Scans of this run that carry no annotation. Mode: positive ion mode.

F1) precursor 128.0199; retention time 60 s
strong (>30%): 78.9972 84.9595
medium (5-30%): 56.9420 60.9861 65.0385 68.9819 82.0645 86.0173 86.0593 88.9812 88.9932 102.9706 106.9924
weak (<5%): 69.0702 78.0337 81.0331 86.9934 97.0085 97.9676 98.9764 115.0558 116.9085 116.9865 117.9450 120.0235 124.9690 125.0022 125.9869

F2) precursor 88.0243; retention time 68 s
strong (>30%): 72.9370
medium (5-30%): 56.9648 69.0700 70.9411 78.9964 81.9370 86.0586
weak (<5%): 69.0529

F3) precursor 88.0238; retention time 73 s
strong (>30%): 55.9338 72.9368
medium (5-30%): 55.9815 56.9644 68.0480 69.0340 71.9294 78.9836 79.9417 81.9371

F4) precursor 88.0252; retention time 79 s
strong (>30%): 72.9370 81.9362
medium (5-30%): 55.9338 55.9801 56.9652 57.9356 59.9601 70.9409 72.0456 79.9427 84.0086

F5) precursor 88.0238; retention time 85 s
strong (>30%): 72.9372 81.9382
medium (5-30%): 55.9349 55.9806 56.9655 58.9869 60.9873 69.0709 70.0349 70.0677 71.9285 78.9829 78.9974 79.9401 82.9798 86.0601

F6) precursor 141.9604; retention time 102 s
strong (>30%): 56.9420 62.9817 84.9593 104.0086 122.0194
medium (5-30%): 55.9343 56.9642 60.9859 65.0375 68.0495 74.0594 80.9456 80.9927 90.9895 97.9696 97.9924 98.9548 99.0027 105.9363 112.0212 113.0295 113.9641 116.9690 126.0361 136.0253
weak (<5%): 74.9517 79.0541 97.0094

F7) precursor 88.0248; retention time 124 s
strong (>30%): 72.9377 81.9372 86.0607
medium (5-30%): 55.9350 56.9646 69.0328 70.0644 71.9405 79.9404 85.8773

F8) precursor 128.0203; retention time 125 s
strong (>30%): 78.9969 84.9596
medium (5-30%): 60.9858 67.0408 68.9833 70.0646 80.0508 80.9925 88.9812 88.9920 97.0080 106.9915 107.9487 116.9864 118.0350 120.0218
weak (<5%): 72.9366 74.0237 74.0978 83.0129 83.9747 86.9926 87.9920 100.0245 102.0132 111.0448 113.0183 118.9431

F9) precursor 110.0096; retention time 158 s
strong (>30%): 68.9825 86.9926 90.9487 93.0566 99.9483
medium (5-30%): 53.0370 55.9796 56.9644 66.0166 68.0102 69.9818 72.9372 74.9338 77.9990 79.0427 80.0506 81.9380 83.0365 84.0813 88.9894 89.9504 96.0440 97.0125 97.9532 97.9947 98.9855 101.0021 105.0059

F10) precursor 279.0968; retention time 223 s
strong (>30%): 201.0459 213.9226 279.0936
medium (5-30%): 69.0324 84.9586 87.0792 120.0293 149.0241 167.9158 169.9351 174.0594 189.1610 191.0071 195.9140 202.0477 203.9405 219.0564 222.0172 234.9504 236.9378 257.9268
weak (<5%): 100.9909 101.0594 156.9570 178.8738 203.1127 212.9960 214.9193

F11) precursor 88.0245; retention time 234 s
strong (>30%): 70.0649 72.9375
medium (5-30%): 55.9803 56.9648 65.0379 65.9650 67.9347 70.9437 71.9287 71.9418 72.0792 73.9374 78.9975 81.9365 86.0937

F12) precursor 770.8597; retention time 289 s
strong (>30%): 226.9518 362.9268
medium (5-30%): 90.9767 294.9396 430.9145
weak (<5%): 158.9645 227.9556 363.9307 498.9016 566.8887

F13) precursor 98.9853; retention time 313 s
strong (>30%): 80.9736 98.9843
medium (5-30%): 97.0286
weak (<5%): 62.9628 69.0335

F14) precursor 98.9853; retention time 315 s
strong (>30%): 80.9736 98.9843
medium (5-30%): 97.0286
weak (<5%): 62.9630 69.0329

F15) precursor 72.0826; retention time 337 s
strong (>30%): 56.0495 57.0571 72.0808
medium (5-30%): 55.0542 58.0602 70.0645

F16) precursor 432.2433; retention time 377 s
strong (>30%): 319.1541
medium (5-30%): 86.0961 206.0705 301.1440 302.1275 317.1024 320.1581 337.1655 342.1709
weak (<5%): 132.1016 188.0596 201.1237 217.1548 224.0800 271.0965 284.1167 299.0929 302.1465 311.1702 321.1602 333.1707

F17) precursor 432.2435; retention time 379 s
strong (>30%): 319.1548
medium (5-30%): 86.0962 132.1029 206.0698 301.1439 302.1279 317.1034 320.1572 337.1651 342.1706
weak (<5%): 152.0820 170.0485 188.0611 201.1243 207.0738 215.1402 216.0766 217.1549 224.0802 234.0859 236.1030 284.1176 302.1477 311.1725 318.1047 321.1593 323.1055 333.1707

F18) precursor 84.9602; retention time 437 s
strong (>30%): 56.9650 67.0173 69.0337
medium (5-30%): 68.0491 84.9588

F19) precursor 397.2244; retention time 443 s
strong (>30%): 110.0728 178.1336 203.0531 217.0677 223.1554 251.1516
medium (5-30%): 136.0643 179.9268 189.0167 199.0585 200.0660 201.0205 202.9575 213.0730 214.9623 221.0903 224.1585 240.9966 244.1022 249.0991 260.8589 261.0388 265.0856 265.1312 293.1527 303.0049 315.0652 319.0630

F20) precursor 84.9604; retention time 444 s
strong (>30%): 57.0338 67.0168 69.0347 83.0599 84.9592
medium (5-30%): 66.0094 72.9363

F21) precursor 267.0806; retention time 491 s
strong (>30%): 211.1444
medium (5-30%): 110.0715 136.0624 183.1498 203.0794 253.1661 264.0995 265.0926 267.0779
weak (<5%): 70.0650 86.0965 98.0599 120.0811 167.0927 201.1250 224.0654 232.0833 233.0793 234.0755 235.0819

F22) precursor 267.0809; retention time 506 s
strong (>30%): 120.0810 211.1446
medium (5-30%): 110.0719 121.0843 183.1498 203.0794 222.1123 253.1660 267.0773
weak (<5%): 70.0653 74.0598 84.9593 86.0963 98.0601 98.9760 136.0616 178.1343 210.1603 223.1549 225.1724

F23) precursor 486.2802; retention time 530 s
strong (>30%): 225.1601 242.1866
medium (5-30%): 181.0974 226.1634 243.1899 245.0958
weak (<5%): 197.1650

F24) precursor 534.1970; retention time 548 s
strong (>30%): 204.0333 222.0439 369.1126
medium (5-30%): 120.0803 240.0548 245.0612 351.1012 370.1155 387.1245
weak (<5%): 166.0861 178.0550 186.0233 188.0690 205.0355 223.0469 249.1236 261.1232 263.0693 324.0894 352.1023 371.1226 373.1072 391.0960 410.1394

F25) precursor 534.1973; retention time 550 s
strong (>30%): 204.0332 222.0438 369.1128
medium (5-30%): 120.0813 240.0547 351.1016 370.1165 391.0945
weak (<5%): 72.0808 166.0869 186.0228 188.0687 205.0372 223.0468 230.1383 245.0596 248.0754 261.1234 304.1791 324.0912 371.1146 387.1237 410.1383

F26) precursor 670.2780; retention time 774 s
strong (>30%): 280.0973
medium (5-30%): 261.1235 281.1003 546.3278 657.3588
weak (<5%): 217.1336 244.1300 245.1290 262.1273 282.0936 301.1122 317.0818 413.1645 430.2301 527.2841 559.1877 565.2054 583.2152

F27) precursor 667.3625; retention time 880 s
strong (>30%): 229.1550 375.1917
medium (5-30%): 212.1032 230.1392 230.1583 280.1186 298.1289 327.1710 355.1657 357.1815 358.1839 376.1957 385.1764 393.2024 403.1870 411.2141 421.1972 440.2521
weak (<5%): 70.0650 212.1283 243.1350 245.1137 246.1136 281.1224 328.1745 329.1865 386.1788 394.2052

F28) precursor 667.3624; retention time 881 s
strong (>30%): 229.1550 375.1920
medium (5-30%): 212.1031 212.1282 230.1584 280.1181 298.1288 327.1710 329.1858 355.1659 357.1813 358.1849 376.1955 385.1764 393.2023 403.1866 411.2132 421.1977 440.2504
weak (<5%): 70.0651 230.1389 245.1140 281.1225 328.1739 356.1695 386.1791 394.2062 404.1898

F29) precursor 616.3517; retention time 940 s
strong (>30%): 245.1397 273.1348
medium (5-30%): 217.1338 246.1428 274.1382
weak (<5%): 70.0649 211.1443 215.1390 263.1488 291.1451 326.2076 483.2720

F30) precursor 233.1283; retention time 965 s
strong (>30%): 186.0553
medium (5-30%): 144.0447 144.0800 187.0581 191.1065 201.0657
weak (<5%): 69.0702 70.0642 86.0965 112.0755 116.0495 135.0444 136.1134 145.0848 199.0863 202.1224 211.1447 214.1229 219.1396

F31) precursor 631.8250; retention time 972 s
strong (>30%): 230.1139
medium (5-30%): 70.0651 213.0873 231.1169 337.2238 365.2190 371.1607 399.2035 609.3400
weak (<5%): 183.1495 245.1288 252.1348 338.2269 341.1498 343.1652 353.1503 366.2219 372.1637 383.2291 384.2320 385.2349 581.3449 585.2718 610.3430 615.2821 616.2858

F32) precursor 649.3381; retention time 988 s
strong (>30%): 649.3325
medium (5-30%): 536.2484 537.2516
weak (<5%): 70.0649 183.1492 211.1443 229.1548 244.1293 326.2081 383.2295 405.2107 406.2136 439.1951 538.2542

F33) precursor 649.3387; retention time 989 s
strong (>30%): 649.3326
medium (5-30%): 229.1549 536.2484 537.2516
weak (<5%): 70.0650 183.1494 211.1444 230.1577 244.1296 277.1547 326.2075 383.2293 405.2112 439.1955 535.2656 538.2540

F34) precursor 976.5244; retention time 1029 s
strong (>30%): 470.2613 714.3824
medium (5-30%): 365.2187 471.2645 715.3862 976.5139
weak (<5%): 217.1337 245.1287 263.1390 316.1872 337.2236 360.1920 399.2034 472.2679 507.2604 609.3404 617.3295 661.3347 716.3882

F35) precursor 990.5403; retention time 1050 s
strong (>30%): 484.2773
medium (5-30%): 365.2191 485.2804 728.3992 729.4013 990.5311
weak (<5%): 217.1337 245.1289 263.1396 330.2029 337.2238 360.1927 366.2221 399.2037 486.2833 507.2606 604.3148 609.3409 661.3350 730.4041

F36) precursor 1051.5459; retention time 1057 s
strong (>30%): 383.2295 627.3510
medium (5-30%): 229.1550 371.1607 384.2326 399.2030 585.2715 615.2819 616.2849 628.3545
weak (<5%): 341.1505 343.1663 353.1500 372.1638 385.2352 586.2746 597.2714 629.3569 967.4927 968.4966 979.4935 997.5035 998.5067

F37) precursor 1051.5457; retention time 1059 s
strong (>30%): 383.2291 627.3504
medium (5-30%): 229.1551 353.1497 371.1604 384.2322 585.2714 615.2817 616.2851 628.3537 967.4930 997.5038
weak (<5%): 341.1499 343.1655 372.1638 385.2348 399.2029 586.2746 587.2827 597.2709 629.3563 769.3562 968.4958 979.4923 980.4955 998.5061

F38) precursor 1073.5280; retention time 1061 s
strong (>30%): 1073.5173
medium (5-30%): 1055.5094
weak (<5%): 229.1562 383.2301 527.2833 576.3159 627.3517 628.3550 911.4616 912.4634 913.4492 913.4689 923.4537 924.4608 953.4736 954.4784 955.4768 965.4620 966.4625 1037.4943 1038.4956 1039.4954 1056.5104 1057.5155

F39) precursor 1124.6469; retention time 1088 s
strong (>30%): 781.4613 782.4646 926.4985 927.5016 1124.6354
medium (5-30%): 472.2410 583.3247 584.3281 653.4026 783.4672 928.5042
weak (<5%): 342.1816 344.1817 454.2298 455.2655 473.2438 585.3266 654.4059 827.4298 829.4435 880.5269 929.5070

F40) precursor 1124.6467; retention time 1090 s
strong (>30%): 781.4609 782.4639 926.4980 927.5013 1124.6344
medium (5-30%): 344.1820 472.2406 583.3243 584.3273 653.4022 783.4667 928.5034
weak (<5%): 342.1813 454.2301 455.2657 473.2439 585.3263 654.4048 929.5065

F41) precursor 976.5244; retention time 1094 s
strong (>30%): 383.2290 627.3508
medium (5-30%): 229.1550 384.2321 399.2022 628.3539
weak (<5%): 217.1338 245.1283 286.1758 350.1712 376.1857 385.2355 408.1920 447.2250 487.1953 530.2967 566.2991 594.2925 629.3566 790.4120 791.4196 976.5145

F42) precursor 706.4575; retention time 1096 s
strong (>30%): 244.1294 267.2069
medium (5-30%): 229.1551 239.2119 245.1321 261.1239 268.2108 364.2598 440.2503 463.3272
weak (<5%): 70.0649 169.1341 197.1285 211.1446 227.1032 230.1131 233.1285 240.2155 365.2635 376.1868 435.3333 441.2520 464.3335

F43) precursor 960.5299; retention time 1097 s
strong (>30%): 383.2293 627.3508
medium (5-30%): 229.1550 384.2325 399.2032 431.2290 454.2668 578.2982 628.3538 790.4143 960.5192
weak (<5%): 217.1339 245.1284 286.1766 334.1766 385.2353 388.1872 408.1924 530.2975 550.3040 629.3571 698.3870 732.3730 791.4170

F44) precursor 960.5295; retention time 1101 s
strong (>30%): 383.2292 627.3503
medium (5-30%): 229.1549 384.2324 399.2030 431.2295 578.2974 628.3536 790.4128
weak (<5%): 217.1338 245.1288 286.1768 334.1764 385.2344 408.1925 454.2655 530.2981 550.3030 629.3557 732.3730 791.4162 960.5189

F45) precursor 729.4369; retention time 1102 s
strong (>30%): 273.1348
medium (5-30%): 229.1548 245.1398 274.1383 439.2913 483.2709 711.4196
weak (<5%): 246.1424 291.1458 484.2743 712.4224

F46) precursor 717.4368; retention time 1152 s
strong (>30%): 229.1550 279.1454
medium (5-30%): 211.1445 230.1583 251.1502 261.1344 277.1297 280.1488 376.1982 377.2011 439.2918 461.2876 489.2823 490.2852
weak (<5%): 70.0651 164.0457 166.0613 183.1501 227.1283 324.2299 342.2398 360.1913 374.2076 440.2947 462.2897 471.2722 699.4185 717.4299

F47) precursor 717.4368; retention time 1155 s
strong (>30%): 229.1547 279.1454
medium (5-30%): 211.1443 230.1586 251.1507 261.1343 280.1490 376.1980 377.2018 439.2917 461.2872 471.2719 489.2826 490.2844
weak (<5%): 70.0650 166.0612 183.1498 277.1302 324.2275 326.2082 342.2382 360.1929 363.1652 440.2955 462.2904 472.2738 699.4199 717.4297

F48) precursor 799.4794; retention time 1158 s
strong (>30%): 211.1443 229.1549 310.2126 324.2280 473.2768 498.3289 512.2869 625.3721
medium (5-30%): 183.1495 212.1476 245.1292 263.1390 288.1924 302.1500 311.2167 360.1911 381.2495 399.2037 474.2778 484.2931 499.3322 513.2908 544.3500 572.3428 573.3478 597.3772 626.3741 799.4709

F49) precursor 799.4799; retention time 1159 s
strong (>30%): 211.1443 229.1548 310.2129 324.2286 473.2758 498.3288 512.2869 625.3714
medium (5-30%): 183.1494 212.1475 245.1289 263.1394 288.1924 302.1502 311.2152 360.1917 381.2505 399.2033 445.2817 474.2794 484.2927 499.3313 513.2906 572.3441 597.3765 598.3788 626.3753 799.4694

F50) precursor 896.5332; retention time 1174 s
strong (>30%): 324.2285 484.2920 512.2878 595.3819 596.3840 597.3783 625.3709 626.3744 682.3927 896.5243
medium (5-30%): 183.1490 211.1443 215.1391 245.1294 302.1506 360.1922 370.2130 381.2496 385.2446 399.2027 415.2357 485.2952 513.2905 598.3794 624.2475 627.3763 654.3975 683.3955

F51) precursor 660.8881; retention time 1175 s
strong (>30%): 227.1028 344.1818
medium (5-30%): 70.0651 197.1283 199.1076 228.1057 229.1184 229.1547 247.1291 296.1969 326.1718 326.2077 345.1848 367.2700 395.2651 455.2648 583.3239 584.3276
weak (<5%): 86.0962 242.1501 244.1300 245.1139 297.1997 342.1826 396.2689 454.2291 472.2924 492.3169

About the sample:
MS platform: maXis
Preparation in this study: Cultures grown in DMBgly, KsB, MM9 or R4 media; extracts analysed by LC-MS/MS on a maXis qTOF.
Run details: run type: medium control; medium: MM9
Dataset: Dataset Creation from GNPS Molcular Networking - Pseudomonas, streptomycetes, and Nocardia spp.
